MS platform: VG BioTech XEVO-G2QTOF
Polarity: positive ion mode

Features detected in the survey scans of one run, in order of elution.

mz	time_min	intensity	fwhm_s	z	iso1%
188.961	10.96	5.5e2	2	-	-
600.472	10.97	4.4e2	1	-	-
195.124	10.97	4.3e2	1	-	-
267.270	10.97	3.6e2	1	-	-
428.337	10.97	5.2e2	1	-	-
658.518	10.97	4.5e2	1	-	-
382.316	10.97	3.5e2	4	-	-
600.421	10.97	4.8e2	1	-	-
336.327	10.97	5.7e2	2	-	-
179.065	10.97	5.1e2	1	-	-
384.312	10.97	3.8e2	1	-	-
282.280	10.98	5.8e2	2	-	-
571.466	10.98	5.4e2	2	-	-
133.084	10.98	3.7e2	1	-	-
184.172	10.98	3.6e2	1	-	-
158.155	10.98	3.5e2	3	-	-
289.185	10.98	3.5e2	1	-	-
136.023	10.98	4.3e2	4	-	-
495.394	10.98	3.7e2	2	-	-
199.182	10.98	5.0e2	1	-	-
554.461	10.98	4.6e2	2	-	-
228.199	10.98	3.6e2	1	-	-
615.486	10.98	3.6e2	1	-	-
198.186	10.98	6.5e2	3	-	-
199.178	10.98	5.3e2	1	-	-
336.330	10.98	3.8e2	1	-	-
103.133	10.98	3.5e2	2	-	-
184.169	10.98	3.2e2	1	-	-
540.449	10.99	6.0e2	2	1	33
237.148	10.99	3.5e2	1	-	-
633.410	10.99	3.2e2	1	-	-
157.132	10.99	6.5e2	1	-	-
601.411	10.99	3.2e2	1	-	-
465.377	10.99	5.0e2	2	-	-
317.213	10.99	4.6e2	1	-	-
167.109	10.99	4.1e2	1	-	-
617.422	10.99	3.8e2	2	-	-
382.257	10.99	3.4e2	1	-	-
315.200	10.99	5.3e2	1	-	-
655.273	10.99	5.2e2	1	-	-
